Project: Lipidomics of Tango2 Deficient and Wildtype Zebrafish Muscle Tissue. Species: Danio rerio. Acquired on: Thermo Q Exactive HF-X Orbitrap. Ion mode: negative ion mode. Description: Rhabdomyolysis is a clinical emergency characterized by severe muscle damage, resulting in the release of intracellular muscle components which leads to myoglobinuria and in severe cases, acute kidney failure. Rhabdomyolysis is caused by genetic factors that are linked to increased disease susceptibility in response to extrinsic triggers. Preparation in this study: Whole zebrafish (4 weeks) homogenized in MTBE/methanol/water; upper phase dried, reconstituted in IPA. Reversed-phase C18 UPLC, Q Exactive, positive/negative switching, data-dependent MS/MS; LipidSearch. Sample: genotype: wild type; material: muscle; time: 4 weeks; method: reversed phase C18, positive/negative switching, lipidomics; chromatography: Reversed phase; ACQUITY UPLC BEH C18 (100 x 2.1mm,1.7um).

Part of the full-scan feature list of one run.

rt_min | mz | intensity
7.30 | 301.675 | 5.9e5
7.30 | 370.993 | 3.3e5
7.32 | 990.370 | 4.2e6
7.32 | 1665.080 | 2.4e6
7.32 | 960.428 | 2.2e6
7.32 | 954.393 | 1.9e6
7.32 | 933.492 | 1.9e6
7.32 | 965.431 | 1.7e6
7.32 | 1732.018 | 1.6e6
7.32 | 1618.115 | 1.6e6
7.32 | 917.520 | 1.2e6
7.32 | 964.424 | 1.1e6
7.32 | 938.493 | 8.4e5
7.32 | 857.522 | 6.2e5
7.32 | 381.134 | 5.2e5
7.34 | 823.579 | 6.6e6
7.34 | 927.507 | 4.1e6
7.34 | 855.526 | 9.2e5
7.34 | 822.359 | 5.3e5
7.34 | 327.233 | 5.2e5
7.34 | 1765.956 | 4.5e5
7.34 | 560.043 | 3.3e5
7.37 | 448.100 | 5.4e6
7.37 | 1573.079 | 3.0e6
7.37 | 841.505 | 2.4e6
7.37 | 442.111 | 1.3e6
7.37 | 221.889 | 1.2e6
7.37 | 219.892 | 1.1e6
7.37 | 1641.032 | 8.5e5
7.37 | 367.195 | 7.8e5
7.37 | 399.185 | 7.3e5
7.37 | 454.136 | 7.2e5
7.37 | 405.305 | 6.7e5
7.37 | 425.259 | 6.0e5
7.37 | 216.983 | 4.9e5
7.37 | 382.182 | 4.8e5
7.37 | 531.300 | 3.2e5
7.39 | 293.180 | 5.6e6
7.39 | 325.185 | 5.1e6
7.39 | 429.155 | 3.9e6
7.39 | 309.175 | 3.5e6
7.39 | 426.156 | 3.4e6
7.39 | 427.155 | 3.0e6
7.39 | 697.492 | 2.9e6
7.39 | 218.878 | 2.6e6
7.39 | 353.201 | 2.5e6
7.39 | 423.157 | 2.5e6
7.39 | 339.201 | 2.5e6
7.39 | 473.284 | 2.3e6
7.39 | 461.146 | 1.9e6
7.39 | 397.228 | 1.8e6
7.39 | 402.164 | 1.6e6
7.39 | 661.441 | 1.6e6
7.39 | 425.155 | 1.5e6
7.39 | 337.206 | 1.5e6
7.39 | 459.147 | 1.3e6
7.39 | 381.233 | 1.3e6
7.39 | 730.273 | 1.2e6
7.39 | 297.153 | 1.2e6
7.39 | 441.253 | 1.2e6
7.39 | 479.357 | 1.2e6
7.39 | 458.146 | 1.1e6
7.39 | 762.602 | 1.0e6
7.39 | 321.211 | 1.0e6
7.39 | 772.517 | 1.0e6
7.39 | 493.337 | 9.6e5
7.39 | 576.405 | 9.4e5
7.39 | 600.432 | 8.8e5
7.39 | 474.193 | 7.9e5
7.39 | 455.147 | 7.7e5
7.39 | 456.132 | 7.4e5
7.39 | 865.031 | 6.9e5
7.39 | 725.644 | 5.4e5
7.39 | 770.537 | 5.4e5
7.39 | 404.161 | 5.3e5
7.39 | 485.280 | 5.1e5
7.39 | 481.237 | 5.0e5
7.41 | 283.265 | 5.5e6
7.41 | 826.562 | 3.8e6
7.41 | 735.584 | 3.2e6
7.41 | 844.574 | 2.3e6
7.41 | 428.156 | 2.0e6
7.41 | 800.545 | 1.8e6
7.41 | 1596.033 | 1.7e6
7.41 | 470.122 | 1.7e6
7.41 | 818.558 | 1.6e6
7.41 | 888.503 | 1.4e6
7.41 | 470.199 | 1.3e6
7.41 | 745.613 | 1.2e6
7.41 | 1380.926 | 9.8e5
7.41 | 521.459 | 9.3e5
7.41 | 481.427 | 9.1e5
7.41 | 409.206 | 9.1e5
7.41 | 837.509 | 8.5e5
7.41 | 367.241 | 8.1e5
7.41 | 669.462 | 8.0e5
7.41 | 537.490 | 7.5e5
7.41 | 286.993 | 7.3e5
7.41 | 593.517 | 7.3e5
7.43 | 765.474 | 6.0e6
